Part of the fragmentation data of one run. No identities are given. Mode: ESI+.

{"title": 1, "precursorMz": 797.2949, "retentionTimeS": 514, "peakList": [[99.0801, 4], [117.0915, 8], [175.1356, 5], [233.1735, 7], [273.1857, 5], [431.2849, 4], [438.2932, 8], [447.2914, 5], [455.2926, 4], [467.3077, 9], [496.3279, 6], [496.8328, 5], [504.8389, 5], [518.3436, 5], [576.3841, 5], [583.3989, 5], [612.4108, 7], [612.9150, 5], [670.4566, 5], [750.0108, 5], [750.5157, 5], [775.2755, 4], [775.5255, 6], [786.5370, 5], [794.0477, 5], [794.5512, 5], [795.5496, 8], [797.2936, 100]]}

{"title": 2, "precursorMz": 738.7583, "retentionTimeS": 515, "peakList": [[117.0918, 1], [233.1752, 1], [380.2462, 1], [409.2666, 2], [409.7704, 1], [415.9394, 1], [435.2845, 1], [438.2908, 3], [438.7931, 1], [467.3125, 1], [473.9814, 1], [474.3138, 1], [496.3319, 2], [525.3535, 2], [554.3772, 2], [554.8770, 1], [583.3929, 2], [612.4150, 2], [612.9141, 2], [641.4315, 2], [641.9376, 1], [670.4597, 2], [670.9559, 1], [679.4630, 1], [735.2570, 2], [735.5053, 2], [735.7543, 2], [738.7587, 100]]}

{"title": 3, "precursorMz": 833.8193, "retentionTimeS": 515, "peakList": [[99.0822, 4], [117.0908, 6], [157.1215, 4], [175.1322, 3], [215.1473, 4], [233.1754, 6], [438.2909, 3], [446.2920, 4], [473.9787, 4], [523.3427, 6], [525.8591, 4], [554.3741, 5], [621.4254, 3], [664.9478, 3], [722.4742, 3], [728.5023, 3], [728.9878, 3], [786.5352, 3], [787.0465, 5], [811.8059, 5], [812.0541, 3], [823.5482, 3], [830.0577, 3], [830.3171, 5], [830.5663, 5], [830.8322, 4], [831.5619, 5], [833.8210, 100]]}

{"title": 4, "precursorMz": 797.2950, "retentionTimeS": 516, "peakList": [[81.0310, 9], [99.0803, 7], [157.1239, 7], [175.1341, 13], [380.2629, 6], [440.9539, 5], [447.2948, 6], [467.3111, 10], [496.3244, 7], [497.3343, 5], [504.8327, 6], [526.3390, 7], [554.3710, 6], [554.8779, 6], [555.3870, 5], [590.7225, 6], [613.4073, 5], [641.9465, 6], [649.4327, 5], [728.5077, 9], [750.0107, 5], [758.0245, 9], [775.5364, 8], [793.7962, 12], [794.0455, 18], [794.2991, 6], [795.5458, 5], [797.2961, 100]]}

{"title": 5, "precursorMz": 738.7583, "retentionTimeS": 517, "peakList": [[175.1334, 1], [186.1247, 1], [380.2479, 2], [409.2671, 2], [409.7694, 1], [415.9396, 2], [416.2749, 1], [435.2875, 1], [438.2878, 2], [438.7912, 1], [447.2937, 2], [454.9708, 1], [467.3094, 2], [467.8097, 1], [496.3279, 2], [512.6777, 1], [525.3522, 2], [525.8582, 1], [554.3727, 2], [554.8757, 1], [583.3955, 1], [612.4137, 2], [641.4324, 2], [641.9370, 1], [735.2537, 2], [735.5040, 2], [735.7596, 1], [738.7584, 100]]}

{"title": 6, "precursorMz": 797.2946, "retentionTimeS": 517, "peakList": [[99.0798, 6], [115.0770, 6], [175.1331, 10], [233.1773, 6], [389.2570, 7], [467.3132, 7], [475.3056, 8], [479.3139, 5], [496.3281, 9], [518.0109, 6], [525.3519, 7], [554.3698, 5], [583.3868, 8], [663.4426, 7], [670.4579, 9], [671.4559, 6], [699.9823, 6], [739.0083, 11], [739.2517, 6], [750.0080, 6], [775.2855, 9], [775.5372, 6], [793.5385, 7], [793.8008, 8], [794.2925, 11], [794.7793, 7], [795.5416, 8], [797.2983, 100]]}

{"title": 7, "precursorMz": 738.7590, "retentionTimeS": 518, "peakList": [[117.0919, 2], [389.2514, 1], [409.2682, 2], [415.9360, 2], [435.2905, 1], [438.2866, 2], [447.2955, 1], [467.3070, 2], [467.8103, 1], [496.3342, 2], [496.8339, 1], [505.3360, 1], [525.3508, 2], [525.8522, 1], [554.3737, 2], [554.8740, 1], [583.3928, 2], [583.8962, 1], [612.4160, 2], [612.9117, 1], [641.4386, 1], [679.4625, 1], [699.4779, 1], [728.4987, 2], [735.2550, 2], [735.5013, 2], [735.7502, 2], [738.7583, 100]]}

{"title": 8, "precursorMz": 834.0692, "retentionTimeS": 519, "peakList": [[81.0321, 3], [87.0447, 6], [99.0798, 4], [117.0903, 3], [157.1228, 5], [175.1343, 7], [380.2462, 4], [433.2701, 4], [445.9548, 5], [467.3117, 5], [468.3093, 3], [496.3253, 3], [498.6519, 3], [513.3350, 5], [525.8491, 7], [552.3679, 3], [620.4070, 4], [642.4390, 4], [686.4564, 5], [699.4774, 3], [728.4937, 4], [744.4961, 3], [822.7975, 4], [830.5696, 9], [830.8169, 9], [831.0620, 3], [831.5670, 4], [834.0716, 100]]}

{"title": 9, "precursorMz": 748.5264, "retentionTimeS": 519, "peakList": [[108.0866, 40], [175.1319, 50], [233.1750, 39], [380.2425, 44], [409.2687, 63], [411.2677, 37], [416.2712, 32], [435.2868, 57], [438.2867, 50], [467.8083, 47], [493.3281, 37], [493.9982, 34], [496.3285, 44], [496.8277, 34], [525.3541, 61], [547.3669, 46], [554.3718, 74], [583.8984, 53], [605.4070, 34], [612.4141, 40], [664.4400, 33], [670.4551, 50], [670.9554, 47], [746.0057, 66], [746.2626, 90], [746.5067, 100], [746.7655, 50], [747.0163, 58]]}

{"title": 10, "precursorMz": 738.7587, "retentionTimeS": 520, "peakList": [[117.0928, 1], [175.1334, 1], [380.2506, 1], [409.2662, 1], [415.9426, 2], [438.2887, 2], [447.2914, 1], [467.3098, 3], [467.8101, 1], [473.9816, 1], [474.3130, 1], [493.3282, 1], [496.3303, 2], [525.3509, 2], [554.3741, 2], [554.8789, 1], [583.3907, 1], [583.8970, 1], [612.4158, 2], [612.9125, 1], [641.4359, 2], [642.4377, 1], [670.4629, 1], [735.2555, 1], [735.5102, 2], [735.7573, 2], [736.5015, 1], [738.7585, 100]]}

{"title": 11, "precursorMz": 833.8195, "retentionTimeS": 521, "peakList": [[99.0807, 4], [115.0761, 3], [157.1201, 5], [175.1332, 3], [233.1750, 5], [438.2862, 5], [503.9924, 3], [512.6722, 3], [525.3480, 3], [542.6896, 4], [583.3955, 3], [583.8962, 3], [612.4153, 6], [620.4022, 3], [641.9342, 5], [670.4687, 4], [699.4786, 3], [715.9728, 4], [744.5055, 3], [769.4949, 3], [811.8071, 4], [819.0552, 3], [823.0677, 3], [830.3127, 4], [830.5565, 5], [830.8165, 4], [831.5435, 3], [833.8204, 100]]}

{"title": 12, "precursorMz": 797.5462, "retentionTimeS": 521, "peakList": [[117.0900, 13], [175.1336, 9], [186.1256, 8], [371.2437, 7], [409.2675, 9], [435.2883, 7], [438.2929, 10], [473.9829, 8], [479.3108, 10], [489.3258, 7], [496.3267, 7], [518.3450, 11], [525.3535, 9], [547.3592, 7], [583.3944, 11], [612.9176, 6], [670.4625, 9], [671.4634, 7], [699.4740, 7], [750.2766, 8], [775.0292, 8], [775.2955, 16], [775.5340, 8], [794.0466, 9], [794.2906, 9], [794.5380, 8], [795.5406, 9], [797.5476, 100]]}

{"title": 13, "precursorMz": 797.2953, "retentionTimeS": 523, "peakList": [[99.0814, 7], [117.0913, 12], [175.1342, 8], [186.1255, 7], [233.1759, 6], [371.2398, 7], [421.2682, 9], [454.9726, 7], [467.3138, 11], [496.3306, 7], [525.3480, 9], [612.4097, 7], [641.4422, 8], [670.4601, 8], [738.7658, 6], [753.5168, 6], [775.0248, 8], [775.2839, 8], [775.5400, 12], [775.7819, 6], [779.2717, 7], [793.5363, 10], [793.7901, 8], [794.0436, 9], [794.2986, 9], [794.5315, 7], [795.5305, 8], [797.2971, 100]]}

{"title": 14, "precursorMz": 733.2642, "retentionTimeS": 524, "peakList": [[117.0912, 52], [175.1320, 50], [186.1241, 52], [351.2254, 58], [371.2387, 42], [380.2472, 100], [380.7488, 47], [396.9268, 46], [409.2658, 73], [415.9385, 63], [416.2705, 59], [435.2848, 85], [438.2887, 63], [447.2921, 59], [454.9699, 78], [467.3086, 66], [473.9830, 62], [493.3296, 67], [493.6602, 44], [496.3299, 60], [512.6769, 51], [525.3511, 60], [554.3687, 64], [583.3940, 73], [583.8960, 47], [612.4141, 51], [641.4388, 43], [670.4556, 53]]}

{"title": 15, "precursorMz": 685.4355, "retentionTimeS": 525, "peakList": [[685.4358, 100]]}

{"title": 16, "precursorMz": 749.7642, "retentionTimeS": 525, "peakList": [[175.1349, 3], [371.2398, 4], [380.2567, 3], [389.2524, 2], [409.2675, 4], [415.9402, 3], [438.2863, 5], [447.2893, 3], [467.3130, 3], [493.6701, 3], [496.3316, 3], [525.3511, 3], [554.3659, 3], [554.8754, 3], [583.3922, 4], [641.4385, 2], [670.4565, 3], [670.9606, 2], [699.9747, 2], [709.3755, 14], [710.3914, 3], [711.3809, 5], [737.5010, 3], [746.2669, 2], [746.5123, 4], [746.7579, 3], [747.6955, 4], [749.7648, 100]]}

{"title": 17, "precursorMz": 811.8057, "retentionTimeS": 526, "peakList": [[117.0917, 4], [175.1350, 5], [389.2425, 2], [409.2696, 3], [493.3235, 2], [504.3285, 3], [505.3353, 2], [532.6783, 2], [583.3864, 3], [591.8995, 2], [598.3932, 3], [612.9200, 3], [613.4025, 2], [641.9353, 2], [670.4651, 4], [775.0331, 3], [775.2861, 5], [775.5222, 3], [797.2903, 4], [797.5466, 4], [808.0481, 3], [808.2996, 5], [808.5552, 12], [808.7969, 8], [809.0568, 5], [809.3056, 6], [809.5507, 3], [811.8039, 100]]}

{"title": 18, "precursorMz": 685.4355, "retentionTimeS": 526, "peakList": [[683.4356, 1], [685.4351, 100]]}

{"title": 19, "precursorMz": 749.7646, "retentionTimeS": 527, "peakList": [[117.0923, 2], [313.2030, 2], [377.2458, 2], [409.2673, 3], [431.2781, 2], [435.2904, 4], [438.2912, 4], [438.7891, 3], [467.3125, 3], [496.3309, 2], [525.3490, 3], [554.3718, 3], [612.4113, 4], [641.4355, 2], [663.4464, 3], [670.4563, 3], [699.4831, 3], [709.3823, 9], [710.3840, 3], [711.3801, 5], [737.5074, 2], [738.7562, 2], [746.2624, 3], [746.5098, 7], [747.0037, 3], [747.7010, 3], [748.1085, 2], [749.7650, 100]]}

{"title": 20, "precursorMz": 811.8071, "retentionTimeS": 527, "peakList": [[117.0901, 4], [157.1222, 4], [175.1324, 3], [215.1472, 3], [255.1542, 3], [409.2689, 3], [460.3025, 3], [467.3137, 3], [532.6843, 3], [555.3647, 3], [583.3992, 3], [584.3843, 3], [729.0120, 3], [749.7767, 3], [775.0206, 3], [775.2827, 3], [775.5281, 3], [775.7880, 4], [797.0504, 3], [797.2937, 4], [797.5459, 3], [808.0443, 4], [808.2985, 7], [808.5591, 13], [808.8022, 7], [809.0507, 6], [809.5541, 4], [811.8071, 100]]}

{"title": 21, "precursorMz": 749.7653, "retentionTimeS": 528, "peakList": [[99.0798, 2], [115.0771, 2], [117.0910, 3], [409.2645, 3], [409.7684, 3], [438.2927, 4], [438.7950, 2], [447.2951, 2], [454.9660, 2], [496.3348, 3], [496.8372, 2], [518.3409, 2], [525.3472, 3], [554.3745, 5], [583.4005, 4], [583.9010, 3], [612.4095, 4], [612.9132, 3], [641.4282, 2], [699.4704, 2], [699.9802, 2], [709.3851, 5], [710.3848, 2], [746.2634, 4], [746.5131, 5], [746.7737, 4], [748.0994, 2], [749.7664, 100]]}

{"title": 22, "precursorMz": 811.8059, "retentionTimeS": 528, "peakList": [[117.0918, 4], [175.1359, 2], [313.1963, 2], [409.2627, 2], [438.2867, 3], [446.2903, 3], [489.3208, 2], [494.3230, 3], [547.3625, 2], [552.3712, 2], [554.3702, 3], [641.4359, 2], [743.4994, 2], [764.5189, 2], [775.2762, 4], [775.5294, 3], [775.7747, 3], [776.0312, 2], [797.0433, 2], [797.2916, 3], [808.0518, 5], [808.3010, 6], [808.5414, 8], [808.8111, 5], [809.0490, 4], [809.3023, 3], [809.5520, 2], [811.8063, 100]]}

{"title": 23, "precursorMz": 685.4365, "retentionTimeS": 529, "peakList": [[685.4353, 100]]}

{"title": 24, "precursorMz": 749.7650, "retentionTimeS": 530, "peakList": [[99.0800, 3], [117.0927, 2], [175.1329, 2], [409.2697, 4], [435.2852, 2], [438.2899, 3], [438.7902, 2], [447.2910, 2], [467.3120, 4], [473.9816, 3], [493.3303, 3], [496.3344, 3], [525.3514, 4], [547.3595, 2], [554.3708, 6], [583.3953, 4], [583.8925, 3], [612.4128, 3], [641.4346, 2], [670.4597, 2], [670.9564, 2], [746.2602, 3], [746.7574, 4], [747.2704, 2], [747.7063, 2], [747.9012, 2], [748.1070, 3], [749.7656, 100]]}

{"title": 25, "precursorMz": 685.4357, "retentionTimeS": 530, "peakList": [[196.9947, 2], [653.4424, 2], [685.4347, 100]]}

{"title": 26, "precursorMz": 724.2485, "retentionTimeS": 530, "peakList": [[99.0827, 6], [108.0901, 7], [115.0753, 8], [137.1073, 6], [166.1303, 7], [175.1333, 16], [186.1230, 6], [351.2209, 8], [352.9064, 5], [380.2463, 9], [389.2477, 6], [438.2916, 8], [447.2896, 9], [467.3112, 8], [467.8038, 7], [496.3327, 10], [525.8482, 6], [551.3280, 8], [554.3920, 7], [563.3665, 6], [612.4081, 6], [663.4442, 6], [685.4362, 100], [686.4391, 39], [687.4490, 9], [720.7545, 7], [721.0035, 8], [724.2476, 58]]}

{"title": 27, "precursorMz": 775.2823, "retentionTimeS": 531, "peakList": [[117.0900, 1], [175.1348, 1], [409.2675, 1], [415.9453, 1], [431.2783, 1], [435.2867, 1], [438.2902, 1], [496.3317, 1], [503.3373, 1], [525.3549, 1], [554.3707, 1], [569.3904, 1], [583.3949, 2], [612.4102, 1], [641.9310, 1], [656.4362, 1], [670.4568, 1], [738.5117, 2], [738.7606, 2], [739.0112, 3], [739.2574, 1], [739.5099, 1], [771.7738, 4], [772.0262, 4], [772.2704, 3], [772.5224, 3], [773.0248, 1], [775.2820, 100]]}

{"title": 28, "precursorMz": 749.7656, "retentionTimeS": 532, "peakList": [[117.0910, 5], [380.2445, 3], [409.2668, 5], [415.9406, 3], [435.2899, 4], [438.2863, 3], [454.9652, 2], [467.3085, 5], [473.9794, 3], [474.3183, 3], [525.3524, 4], [525.8541, 3], [554.3747, 6], [583.3975, 4], [612.4192, 3], [634.4255, 4], [641.4345, 4], [663.4526, 3], [670.4509, 3], [709.3817, 4], [710.3903, 3], [729.0046, 2], [737.5006, 3], [746.2586, 3], [746.5123, 4], [746.7601, 5], [747.8962, 2], [749.7654, 100]]}

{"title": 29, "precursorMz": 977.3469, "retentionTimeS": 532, "peakList": [[87.0447, 2], [99.0797, 4], [115.0772, 2], [117.0919, 4], [157.1242, 3], [186.1228, 2], [215.1451, 2], [273.1872, 2], [305.8713, 2], [409.2633, 2], [438.2901, 5], [467.3138, 4], [467.8081, 3], [525.3525, 4], [554.3718, 4], [583.3959, 4], [583.8893, 2], [611.4105, 2], [612.4150, 2], [612.9235, 3], [641.4305, 2], [641.9278, 3], [670.4553, 3], [671.4584, 2], [699.9800, 2], [728.5223, 3], [973.3348, 2], [977.3459, 100]]}

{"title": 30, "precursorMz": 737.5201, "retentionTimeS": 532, "peakList": [[117.0911, 25], [233.1766, 22], [380.2483, 38], [409.2678, 56], [415.9380, 30], [435.2888, 26], [438.2879, 54], [467.3085, 43], [467.8119, 25], [473.9785, 38], [487.3232, 22], [496.3304, 54], [525.3517, 44], [525.8528, 25], [554.3720, 45], [583.3928, 46], [612.4157, 40], [612.9208, 24], [641.4354, 29], [641.9302, 27], [670.4578, 34], [670.9590, 23], [699.4777, 23], [728.5002, 25], [734.9978, 39], [735.2521, 100], [735.5016, 63], [735.7535, 54]]}

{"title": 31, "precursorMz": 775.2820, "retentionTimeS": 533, "peakList": [[99.0811, 1], [117.0913, 1], [175.1322, 1], [380.2415, 1], [409.2663, 1], [438.2881, 1], [467.3102, 1], [473.9836, 1], [496.3322, 2], [503.3240, 1], [525.3516, 1], [554.3725, 1], [554.8781, 1], [569.3787, 1], [583.3919, 2], [598.4019, 1], [627.4200, 1], [670.4517, 1], [670.9547, 1], [738.5111, 2], [738.7586, 2], [739.0057, 1], [771.5186, 1], [771.7814, 2], [772.0312, 4], [772.2769, 4], [772.5336, 2], [775.2809, 100]]}

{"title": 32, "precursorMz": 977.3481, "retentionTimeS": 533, "peakList": [[117.0916, 3], [157.1201, 2], [175.1345, 2], [380.2481, 2], [438.2901, 4], [438.7876, 4], [447.2946, 2], [467.3061, 2], [467.8162, 2], [496.3362, 3], [505.3353, 2], [525.3517, 3], [525.8490, 3], [526.3521, 2], [554.3799, 4], [554.8820, 3], [583.3912, 3], [612.4240, 3], [612.9156, 3], [641.4387, 2], [641.9412, 2], [670.4589, 2], [699.4778, 2], [728.4980, 3], [728.9868, 2], [758.0207, 2], [969.6653, 3], [977.3486, 100]]}

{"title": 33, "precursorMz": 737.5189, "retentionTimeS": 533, "peakList": [[377.2433, 34], [380.2448, 40], [409.2677, 59], [435.2889, 45], [438.2895, 57], [438.7925, 46], [454.9712, 55], [467.3110, 65], [467.8117, 51], [473.9794, 37], [493.6595, 33], [496.3282, 43], [525.3505, 37], [554.3714, 56], [554.8789, 43], [583.3931, 57], [612.4155, 45], [612.9138, 31], [641.4389, 57], [641.9401, 32], [670.4612, 54], [699.4813, 33], [699.9788, 34], [735.0030, 61], [735.2519, 71], [735.5037, 100], [735.7607, 52], [736.0101, 49]]}

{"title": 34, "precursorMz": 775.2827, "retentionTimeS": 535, "peakList": [[115.0730, 1], [117.0916, 1], [186.1227, 1], [233.1742, 1], [425.9396, 1], [429.2854, 1], [467.3017, 1], [473.9819, 1], [496.3291, 1], [503.6681, 1], [525.3497, 1], [641.4370, 1], [641.9376, 1], [685.4638, 1], [699.4797, 1], [737.5032, 1], [738.5013, 1], [738.7594, 2], [739.0122, 1], [739.2576, 2], [771.5245, 2], [771.7741, 2], [772.0312, 4], [772.2751, 3], [772.5312, 2], [772.7850, 1], [773.0322, 1], [775.2811, 100]]}

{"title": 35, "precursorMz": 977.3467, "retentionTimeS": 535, "peakList": [[157.1029, 2], [157.1239, 3], [175.1357, 2], [186.1244, 2], [273.1829, 2], [409.2657, 3], [438.2879, 2], [439.2923, 2], [467.3115, 3], [496.3301, 4], [496.8319, 3], [525.3532, 5], [525.8539, 1], [554.3681, 3], [583.3963, 2], [583.8933, 2], [612.4122, 3], [612.9093, 2], [641.4300, 2], [670.4569, 4], [699.4803, 3], [729.0037, 2], [815.5874, 2], [853.5803, 2], [912.6367, 2], [958.0157, 2], [975.6928, 2], [977.3473, 100]]}

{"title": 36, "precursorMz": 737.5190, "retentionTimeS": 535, "peakList": [[117.0912, 23], [186.1242, 23], [351.2241, 24], [371.2466, 31], [380.2460, 35], [409.2635, 42], [415.9390, 32], [435.2869, 39], [438.2893, 44], [467.3096, 41], [467.8077, 24], [474.3183, 26], [496.3333, 44], [525.3516, 48], [554.3723, 61], [583.3903, 32], [583.8930, 29], [612.4128, 23], [641.4370, 45], [641.9366, 36], [670.4552, 35], [670.9588, 28], [699.9822, 33], [735.0007, 48], [735.2554, 100], [735.5063, 96], [735.7573, 48], [736.0034, 28]]}

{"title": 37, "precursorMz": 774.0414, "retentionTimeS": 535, "peakList": [[99.0817, 16], [117.0913, 20], [157.1214, 20], [175.1323, 17], [233.1734, 16], [445.2869, 14], [464.9749, 15], [467.3061, 19], [473.9798, 14], [496.3251, 15], [540.3578, 20], [554.3743, 14], [583.3873, 21], [612.9156, 18], [627.4172, 18], [641.9349, 14], [699.4805, 16], [699.9844, 16], [738.5096, 22], [738.7680, 42], [739.0150, 23], [739.2562, 16], [757.5270, 18], [771.5276, 55], [771.7767, 94], [772.0278, 100], [772.2767, 45], [772.5341, 49]]}

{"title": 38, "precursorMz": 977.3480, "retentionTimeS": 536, "peakList": [[99.0797, 2], [117.0924, 3], [157.1214, 2], [175.1341, 3], [186.1246, 3], [206.1386, 2], [380.7502, 2], [409.2723, 2], [438.2916, 3], [438.7841, 2], [467.3083, 2], [496.3291, 3], [525.3486, 2], [525.8554, 2], [554.3765, 3], [583.3851, 3], [583.8922, 2], [612.4183, 2], [612.9186, 2], [641.4305, 2], [641.9329, 2], [670.4547, 2], [670.9579, 2], [699.4823, 3], [699.9785, 2], [787.0408, 2], [969.6660, 2], [977.3482, 100]]}

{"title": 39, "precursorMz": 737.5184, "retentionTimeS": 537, "peakList": [[117.0907, 36], [186.1269, 39], [380.2454, 65], [409.2679, 54], [409.7679, 37], [415.9392, 37], [416.2755, 33], [438.2853, 54], [467.3128, 55], [473.9799, 33], [493.3287, 41], [496.3300, 62], [496.8306, 38], [525.3497, 64], [554.3708, 57], [583.3914, 50], [612.4077, 44], [612.9139, 40], [641.4313, 34], [641.9413, 33], [670.4506, 36], [670.9611, 39], [728.5056, 33], [735.0056, 74], [735.2576, 100], [735.5057, 95], [735.7488, 59], [736.0057, 38]]}

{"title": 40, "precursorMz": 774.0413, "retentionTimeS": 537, "peakList": [[157.1204, 18], [186.1237, 18], [409.2694, 22], [424.2751, 22], [435.2894, 16], [438.2845, 18], [445.2941, 15], [464.9703, 19], [467.3140, 18], [496.3310, 29], [525.3488, 17], [525.8508, 17], [540.3636, 15], [554.3707, 19], [598.3957, 17], [612.4112, 17], [656.4401, 15], [670.9584, 17], [699.4757, 18], [738.5016, 24], [738.7585, 35], [739.0086, 31], [739.2498, 16], [771.5247, 52], [771.7772, 93], [772.0316, 100], [772.2747, 87], [772.5245, 40]]}

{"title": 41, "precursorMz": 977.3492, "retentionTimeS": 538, "peakList": [[117.0928, 2], [244.1691, 2], [248.1642, 2], [409.2654, 2], [409.7694, 2], [438.2901, 2], [447.2971, 2], [467.3082, 2], [467.8122, 2], [496.3265, 2], [496.8376, 2], [525.3566, 3], [525.8510, 2], [554.3684, 3], [554.8678, 2], [583.3884, 2], [583.8976, 3], [612.4169, 1], [612.9122, 2], [641.4377, 3], [670.4679, 2], [670.9550, 2], [699.4830, 3], [699.9836, 2], [815.5709, 2], [958.0087, 2], [969.6656, 2], [977.3477, 100]]}

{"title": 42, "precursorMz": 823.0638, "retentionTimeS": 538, "peakList": [[99.0816, 1], [157.1246, 2], [175.1315, 2], [352.2296, 2], [411.9261, 2], [438.2942, 2], [460.3022, 2], [467.3123, 1], [469.9640, 2], [474.9789, 2], [489.3204, 2], [525.3519, 2], [547.3612, 2], [670.4639, 2], [693.4509, 2], [699.4811, 2], [700.4749, 2], [775.2776, 2], [786.0353, 2], [786.2734, 2], [795.5419, 3], [808.3122, 2], [808.5496, 2], [819.3054, 2], [819.5513, 2], [819.8104, 6], [820.0566, 2], [823.0626, 100]]}

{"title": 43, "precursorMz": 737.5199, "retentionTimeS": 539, "peakList": [[371.2427, 30], [380.2468, 31], [409.2683, 47], [415.9402, 28], [438.2881, 47], [438.7906, 36], [447.2976, 29], [454.9689, 32], [467.3062, 51], [473.9778, 43], [474.3146, 40], [496.3310, 64], [525.3497, 54], [525.8518, 43], [554.3712, 39], [583.3890, 56], [583.8916, 38], [612.4115, 48], [612.9150, 28], [641.4340, 38], [670.4574, 39], [670.9589, 30], [699.9818, 35], [735.0016, 54], [735.2554, 100], [735.5021, 93], [735.7538, 54], [736.0050, 47]]}

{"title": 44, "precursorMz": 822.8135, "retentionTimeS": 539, "peakList": [[99.0807, 2], [115.0747, 2], [117.0912, 4], [430.9450, 2], [435.2873, 2], [438.2900, 2], [467.3090, 2], [473.9807, 2], [489.3185, 3], [496.3401, 2], [547.3668, 2], [567.0388, 2], [612.4198, 2], [728.4938, 2], [758.0304, 2], [775.2834, 2], [775.5229, 3], [775.7756, 2], [786.2775, 3], [786.7855, 2], [796.8920, 2], [808.7972, 2], [819.3125, 3], [819.5546, 6], [819.8096, 6], [820.0521, 2], [820.3016, 2], [822.8140, 100]]}

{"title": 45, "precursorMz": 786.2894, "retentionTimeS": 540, "peakList": [[387.2506, 2], [411.2670, 3], [438.2916, 3], [447.2899, 2], [453.2953, 2], [467.8092, 2], [493.3257, 2], [496.3358, 3], [518.3394, 2], [554.3743, 3], [554.8734, 2], [583.3913, 4], [641.9326, 2], [685.4733, 2], [738.7576, 2], [739.0037, 3], [739.2633, 2], [739.5096, 2], [750.0224, 2], [764.2760, 3], [782.5305, 3], [782.7878, 3], [783.0344, 7], [783.2851, 2], [783.5353, 4], [783.7969, 3], [784.5346, 2], [786.2877, 100]]}

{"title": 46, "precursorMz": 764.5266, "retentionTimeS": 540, "peakList": [[115.0766, 3], [117.0914, 5], [175.1316, 3], [195.1508, 3], [233.1758, 3], [389.2463, 3], [402.2601, 3], [438.2888, 3], [438.7946, 3], [447.2914, 3], [460.2985, 3], [467.3080, 3], [467.8215, 3], [496.3276, 3], [532.0233, 3], [554.3706, 3], [583.3950, 3], [605.4052, 3], [641.4409, 3], [749.5173, 4], [749.7670, 7], [750.0153, 8], [750.2706, 3], [760.7745, 3], [761.0231, 9], [761.2733, 6], [761.5236, 3], [764.5256, 100]]}

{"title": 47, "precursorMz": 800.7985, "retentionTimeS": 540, "peakList": [[108.0866, 6], [117.0912, 7], [166.1274, 8], [175.1340, 9], [186.1253, 5], [233.1825, 5], [389.2565, 5], [438.7939, 4], [445.2817, 6], [537.3500, 6], [576.3826, 5], [583.3980, 6], [612.4140, 7], [739.0069, 5], [758.5005, 4], [786.0465, 8], [786.2899, 16], [786.5309, 9], [786.7996, 13], [787.5358, 8], [797.0479, 17], [797.3004, 31], [797.5457, 37], [797.7990, 36], [798.0460, 31], [798.2938, 13], [798.5576, 8], [800.8028, 100]]}

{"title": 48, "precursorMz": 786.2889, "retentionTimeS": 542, "peakList": [[87.0455, 3], [117.0913, 3], [175.1301, 2], [186.1242, 4], [215.1625, 2], [467.3065, 3], [498.6567, 2], [554.3668, 3], [576.3896, 2], [583.3862, 2], [612.4080, 3], [612.9184, 2], [670.4567, 3], [670.9550, 2], [738.5102, 3], [738.7639, 3], [739.0056, 3], [739.2563, 2], [775.0346, 2], [775.2870, 3], [775.5198, 2], [775.7844, 2], [782.5370, 4], [782.7866, 4], [783.0397, 6], [783.2913, 2], [783.5256, 3], [786.2900, 100]]}

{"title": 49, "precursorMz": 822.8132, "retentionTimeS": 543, "peakList": [[99.0809, 2], [117.0906, 4], [175.1316, 2], [431.2759, 2], [438.2898, 2], [469.9782, 2], [489.3234, 2], [525.3505, 2], [583.3936, 2], [584.3824, 2], [591.3909, 2], [612.4139, 2], [670.4517, 2], [693.4546, 2], [775.0256, 2], [786.0491, 2], [786.2874, 2], [787.0374, 2], [801.3098, 2], [808.8009, 2], [811.5565, 2], [819.0497, 2], [819.3104, 3], [819.5558, 4], [819.8127, 5], [820.0630, 2], [820.3115, 2], [822.8136, 100]]}

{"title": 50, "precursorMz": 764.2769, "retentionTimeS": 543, "peakList": [[108.0869, 2], [117.0899, 5], [157.1230, 3], [166.1274, 3], [175.1332, 3], [409.2653, 2], [409.7702, 3], [438.2851, 2], [438.7836, 3], [460.2954, 3], [467.3025, 3], [489.3226, 2], [525.3516, 3], [583.9053, 2], [605.4087, 2], [641.4315, 3], [663.4482, 2], [749.5120, 2], [749.7697, 6], [750.0198, 8], [750.2701, 3], [750.5203, 3], [760.5158, 3], [760.7754, 12], [761.0219, 10], [761.2706, 9], [761.5169, 5], [764.2766, 100]]}

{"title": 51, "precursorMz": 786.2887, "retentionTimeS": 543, "peakList": [[115.0759, 2], [117.0904, 4], [157.1223, 2], [255.1594, 3], [388.2416, 2], [438.2956, 2], [454.9667, 2], [474.3196, 2], [496.3297, 3], [525.3535, 2], [554.3671, 3], [583.3892, 3], [641.4324, 3], [670.9556, 2], [699.4727, 2], [729.0060, 3], [739.0023, 3], [739.2652, 3], [750.0113, 2], [764.5313, 2], [775.0360, 2], [782.5305, 4], [782.7916, 3], [783.0334, 6], [783.2835, 4], [783.5406, 3], [783.7817, 3], [786.2899, 100]]}

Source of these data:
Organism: Akkermansia muciniphila
Acquired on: impact HD
Sample: extract: methanol-water (4:1)
Dataset: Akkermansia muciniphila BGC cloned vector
